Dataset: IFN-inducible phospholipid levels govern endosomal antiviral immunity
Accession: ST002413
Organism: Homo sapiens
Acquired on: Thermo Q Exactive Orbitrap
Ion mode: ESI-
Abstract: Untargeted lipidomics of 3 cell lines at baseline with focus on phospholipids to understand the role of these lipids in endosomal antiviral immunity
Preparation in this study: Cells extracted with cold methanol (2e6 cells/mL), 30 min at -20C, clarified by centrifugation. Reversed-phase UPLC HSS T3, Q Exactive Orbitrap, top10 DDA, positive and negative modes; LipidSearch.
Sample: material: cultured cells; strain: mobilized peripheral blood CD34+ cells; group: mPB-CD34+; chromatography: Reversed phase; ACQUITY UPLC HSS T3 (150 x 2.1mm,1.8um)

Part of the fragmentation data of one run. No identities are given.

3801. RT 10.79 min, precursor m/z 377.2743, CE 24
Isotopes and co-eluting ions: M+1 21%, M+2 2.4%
dominant, above 33% of base peak: 92.073, 92.077, 98.083, 211.890, 374.463.

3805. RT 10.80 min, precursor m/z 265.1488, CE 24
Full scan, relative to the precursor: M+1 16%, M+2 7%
dominant, above 33% of base peak: 265.149. intermediate, 8-33%: 55.440, 60.532, 61.987, 77.797, 84.533, 87.327, 89.361, 111.549, 111.668, 112.729.

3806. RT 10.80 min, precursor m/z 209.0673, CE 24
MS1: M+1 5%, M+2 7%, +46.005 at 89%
dominant, above 33% of base peak: 59.012, 61.987, 76.969, 92.075, 119.962, 191.056, 207.012, 209.067. intermediate, 8-33%: 116.013, 163.952, 165.906, 187.079.

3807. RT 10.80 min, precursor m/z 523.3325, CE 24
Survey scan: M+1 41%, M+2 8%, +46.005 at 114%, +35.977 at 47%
dominant, above 33% of base peak: 61.987, 391.235. intermediate, 8-33%: 64.028, 69.919, 138.049, 349.141, 378.438, 387.876, 392.238, 482.830.

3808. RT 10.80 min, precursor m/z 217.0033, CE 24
dominant, above 33% of base peak: 59.012, 61.987, 170.887, 171.885. intermediate, 8-33%: 92.074, 125.892, 174.992, 199.851, 215.010, 215.051, 215.165, 217.003. minor, below 8%: 54.069, 55.074, 169.869.

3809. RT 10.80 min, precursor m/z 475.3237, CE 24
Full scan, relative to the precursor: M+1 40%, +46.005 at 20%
dominant, above 33% of base peak: 311.167, 325.185, 331.007, 350.301, 460.305, 475.320. intermediate, 8-33%: 61.987, 65.991, 68.933, 114.101, 119.139.

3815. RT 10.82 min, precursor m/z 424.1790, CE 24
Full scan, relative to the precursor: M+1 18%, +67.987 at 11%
dominant, above 33% of base peak: 61.987, 339.201, 340.204. intermediate, 8-33%: 57.004, 64.076, 87.932, 92.076, 124.007, 148.149, 216.934, 235.060.

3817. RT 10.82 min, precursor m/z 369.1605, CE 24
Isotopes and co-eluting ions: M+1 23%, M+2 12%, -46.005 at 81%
dominant, above 33% of base peak: 61.987, 311.169. intermediate, 8-33%: 154.824, 357.712, 358.991.

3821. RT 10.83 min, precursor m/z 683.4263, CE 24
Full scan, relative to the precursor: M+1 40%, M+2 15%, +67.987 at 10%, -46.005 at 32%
dominant, above 33% of base peak: 505.322, 506.324, 637.423. intermediate, 8-33%: 61.987, 75.927, 140.069, 144.057, 158.975, 188.990, 244.154.

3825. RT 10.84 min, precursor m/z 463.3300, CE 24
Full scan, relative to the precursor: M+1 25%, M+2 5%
dominant, above 33% of base peak: 59.013, 61.987. intermediate, 8-33%: 92.075, 311.170, 461.335. minor, below 8%: 60.036, 227.741, 435.388.

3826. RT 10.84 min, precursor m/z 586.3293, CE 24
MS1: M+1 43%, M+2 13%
dominant, above 33% of base peak: 61.987. intermediate, 8-33%: 255.234. minor, below 8%: 200.952, 204.987, 279.854, 401.945, 423.072, 511.390, 538.435.

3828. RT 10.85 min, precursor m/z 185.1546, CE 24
dominant, above 33% of base peak: 59.012, 115.920, 185.154. intermediate, 8-33%: 51.001, 61.987, 116.927, 141.128, 183.102.

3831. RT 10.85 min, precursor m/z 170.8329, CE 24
dominant, above 33% of base peak: 61.987, 170.832. intermediate, 8-33%: 59.012, 89.023, 125.891, 127.112, 134.864, 168.836, 168.989. minor, below 8%: 72.978, 83.024, 109.145, 125.072, 125.096, 169.123.

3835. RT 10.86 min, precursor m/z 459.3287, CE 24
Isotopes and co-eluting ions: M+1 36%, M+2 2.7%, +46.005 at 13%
dominant, above 33% of base peak: 459.328. minor, below 8%: 51.038, 92.074, 230.949, 272.030, 311.352, 346.958.

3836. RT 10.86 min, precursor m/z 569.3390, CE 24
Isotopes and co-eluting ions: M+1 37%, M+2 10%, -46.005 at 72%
dominant, above 33% of base peak: 391.236. intermediate, 8-33%: 76.019, 280.325, 392.238.

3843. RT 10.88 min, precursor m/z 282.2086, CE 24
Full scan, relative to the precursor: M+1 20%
dominant, above 33% of base peak: 97.016, 282.208. intermediate, 8-33%: 117.894, 231.122, 239.200.

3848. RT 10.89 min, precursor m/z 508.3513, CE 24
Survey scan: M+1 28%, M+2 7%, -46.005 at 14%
dominant, above 33% of base peak: 59.013, 61.987. intermediate, 8-33%: 92.076, 146.965, 218.041, 312.960, 339.199, 460.330. minor, below 8%: 57.918, 83.049, 245.109, 279.924.

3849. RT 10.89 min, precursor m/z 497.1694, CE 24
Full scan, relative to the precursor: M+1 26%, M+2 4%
dominant, above 33% of base peak: 497.167. intermediate, 8-33%: 61.987, 92.073, 110.110, 171.983, 290.011, 297.351, 349.264.

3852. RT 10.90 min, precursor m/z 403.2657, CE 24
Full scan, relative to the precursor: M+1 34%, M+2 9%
dominant, above 33% of base peak: 403.264. intermediate, 8-33%: 61.987, 69.067, 106.888, 213.828, 269.034.

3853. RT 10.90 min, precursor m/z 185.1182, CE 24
dominant, above 33% of base peak: 59.012, 61.987, 115.919, 185.118. intermediate, 8-33%: 68.063, 92.075, 141.091, 183.004.

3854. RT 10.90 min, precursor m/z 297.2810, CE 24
dominant, above 33% of base peak: 297.281. intermediate, 8-33%: 109.859.

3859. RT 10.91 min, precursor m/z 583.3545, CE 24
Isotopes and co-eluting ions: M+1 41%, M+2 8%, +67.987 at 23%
dominant, above 33% of base peak: 391.236. intermediate, 8-33%: 110.002, 120.966, 425.238, 523.330.

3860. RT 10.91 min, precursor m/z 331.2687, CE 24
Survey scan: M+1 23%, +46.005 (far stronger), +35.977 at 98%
dominant, above 33% of base peak: 331.268. intermediate, 8-33%: 54.071, 61.987, 104.977, 114.945, 160.820, 173.885, 203.251, 233.004, 322.159.

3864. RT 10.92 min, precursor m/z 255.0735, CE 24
dominant, above 33% of base peak: 253.217.

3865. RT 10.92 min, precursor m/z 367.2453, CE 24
dominant, above 33% of base peak: 61.987, 283.264. intermediate, 8-33%: 243.797, 284.269, 298.157, 316.900.

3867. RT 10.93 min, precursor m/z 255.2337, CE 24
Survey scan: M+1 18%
dominant, above 33% of base peak: 255.233. minor, below 8%: 253.218.

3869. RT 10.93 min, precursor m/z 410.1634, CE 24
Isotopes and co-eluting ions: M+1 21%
dominant, above 33% of base peak: 325.185. intermediate, 8-33%: 61.987, 92.073, 92.992, 98.880, 177.864, 179.890, 318.065, 326.188, 363.683, 410.161. minor, below 8%: 50.949, 68.988.

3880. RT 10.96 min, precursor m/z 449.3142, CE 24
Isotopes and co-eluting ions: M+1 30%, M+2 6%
dominant, above 33% of base peak: 58.788, 60.259, 61.987, 74.502, 116.457, 136.753, 163.576, 318.570, 354.948, 356.461.

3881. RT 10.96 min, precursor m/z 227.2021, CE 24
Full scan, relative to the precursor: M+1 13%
dominant, above 33% of base peak: 227.202. intermediate, 8-33%: 61.987, 92.074. minor, below 8%: 59.012, 61.026, 225.185.

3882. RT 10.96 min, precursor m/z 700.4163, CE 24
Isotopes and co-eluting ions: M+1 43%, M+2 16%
dominant, above 33% of base peak: 61.987. intermediate, 8-33%: 92.074, 255.232, 281.249, 282.256, 329.705, 548.945. minor, below 8%: 55.001, 113.942, 327.365.

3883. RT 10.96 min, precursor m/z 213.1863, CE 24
dominant, above 33% of base peak: 213.186. intermediate, 8-33%: 61.987, 92.074, 167.872, 168.989, 180.033, 180.859, 197.992. minor, below 8%: 57.974, 59.012, 61.984, 83.024, 123.061, 128.020, 135.999.

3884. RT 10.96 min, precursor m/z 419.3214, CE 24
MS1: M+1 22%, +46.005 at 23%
dominant, above 33% of base peak: 59.012, 86.889, 92.072, 92.077, 263.783, 372.446.

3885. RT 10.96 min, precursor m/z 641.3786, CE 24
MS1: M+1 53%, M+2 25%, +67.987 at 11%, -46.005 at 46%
dominant, above 33% of base peak: 55.902, 61.987, 165.975, 211.884, 296.803, 463.275, 628.989. intermediate, 8-33%: 60.033.

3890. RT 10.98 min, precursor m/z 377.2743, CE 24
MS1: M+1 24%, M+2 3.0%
dominant, above 33% of base peak: 56.023, 61.987, 71.099, 155.162, 281.204.

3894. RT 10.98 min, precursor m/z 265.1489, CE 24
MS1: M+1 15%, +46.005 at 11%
dominant, above 33% of base peak: 265.148. intermediate, 8-33%: 61.987, 77.013, 111.056, 180.033, 186.854, 245.212.

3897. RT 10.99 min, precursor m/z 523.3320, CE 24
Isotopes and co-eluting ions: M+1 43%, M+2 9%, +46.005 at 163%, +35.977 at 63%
dominant, above 33% of base peak: 61.987. intermediate, 8-33%: 391.235. minor, below 8%: 55.943, 92.076, 136.134, 185.983, 188.953, 218.978, 392.238, 511.101.

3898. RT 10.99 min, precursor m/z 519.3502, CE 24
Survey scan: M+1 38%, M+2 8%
dominant, above 33% of base peak: 459.329, 460.331. minor, below 8%: 51.037, 57.974, 61.987, 103.873, 128.907, 144.954, 338.094, 341.073, 344.062.

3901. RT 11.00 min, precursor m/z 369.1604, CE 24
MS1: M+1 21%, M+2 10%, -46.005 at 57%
dominant, above 33% of base peak: 61.987, 92.075, 311.169. intermediate, 8-33%: 61.990, 83.049, 118.096, 123.869, 140.829, 208.860, 351.959.

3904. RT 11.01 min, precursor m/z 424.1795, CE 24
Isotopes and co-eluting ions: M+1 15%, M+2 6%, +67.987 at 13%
dominant, above 33% of base peak: 61.987, 339.200, 340.205. intermediate, 8-33%: 92.072, 122.958, 213.245.

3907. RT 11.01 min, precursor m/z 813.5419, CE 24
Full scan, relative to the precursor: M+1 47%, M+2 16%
dominant, above 33% of base peak: 61.987, 92.075, 281.249, 282.252, 515.302, 728.564. intermediate, 8-33%: 105.001, 145.152, 149.188.

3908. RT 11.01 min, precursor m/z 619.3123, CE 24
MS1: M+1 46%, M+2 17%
dominant, above 33% of base peak: 115.919, 158.975. intermediate, 8-33%: 54.970, 61.987, 92.075, 100.932, 103.096, 300.967, 390.904, 435.747, 531.933, 555.985.

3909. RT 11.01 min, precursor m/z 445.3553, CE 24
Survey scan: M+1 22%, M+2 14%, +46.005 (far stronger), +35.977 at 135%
dominant, above 33% of base peak: 445.357. intermediate, 8-33%: 61.987, 102.905, 172.908, 175.823, 198.794.

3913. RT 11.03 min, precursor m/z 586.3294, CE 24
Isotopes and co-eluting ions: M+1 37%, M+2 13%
dominant, above 33% of base peak: 61.987. minor, below 8%: 56.079, 92.074, 110.917, 126.871, 367.017.

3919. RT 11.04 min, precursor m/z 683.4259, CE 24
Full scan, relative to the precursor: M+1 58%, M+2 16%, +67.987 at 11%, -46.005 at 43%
dominant, above 33% of base peak: 61.987, 505.324. intermediate, 8-33%: 113.933, 115.919.

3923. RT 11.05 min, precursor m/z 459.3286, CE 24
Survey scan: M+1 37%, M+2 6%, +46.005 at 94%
dominant, above 33% of base peak: 459.328. minor, below 8%: 51.038, 61.987, 92.076, 122.126, 340.204, 356.010, 393.358.

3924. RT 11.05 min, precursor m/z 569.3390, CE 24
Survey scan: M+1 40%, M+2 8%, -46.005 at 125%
dominant, above 33% of base peak: 391.236. intermediate, 8-33%: 50.079, 61.987, 70.039, 98.005, 121.028, 307.102, 392.240, 417.984, 494.190, 523.331.

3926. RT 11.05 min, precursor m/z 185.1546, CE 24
dominant, above 33% of base peak: 59.013, 61.987, 115.920, 185.154. intermediate, 8-33%: 60.017, 116.927, 141.091, 183.140.

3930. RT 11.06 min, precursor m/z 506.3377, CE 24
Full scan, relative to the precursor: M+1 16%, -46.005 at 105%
dominant, above 33% of base peak: 59.013, 459.328, 460.331. minor, below 8%: 51.037, 60.016, 70.909, 283.187, 304.912, 445.357, 446.359, 461.337.

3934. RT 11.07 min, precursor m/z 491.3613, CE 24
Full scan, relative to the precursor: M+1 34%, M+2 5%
dominant, above 33% of base peak: 61.987, 92.074, 207.110, 284.038, 339.200.

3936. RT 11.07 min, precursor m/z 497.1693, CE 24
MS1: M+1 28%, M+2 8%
dominant, above 33% of base peak: 92.076, 497.168. intermediate, 8-33%: 55.930, 61.987, 75.924, 102.098, 171.983, 233.213.

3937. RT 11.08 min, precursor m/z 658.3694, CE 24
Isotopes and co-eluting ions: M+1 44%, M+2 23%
dominant, above 33% of base peak: 61.987. intermediate, 8-33%: 83.024, 92.074, 187.801, 253.079.
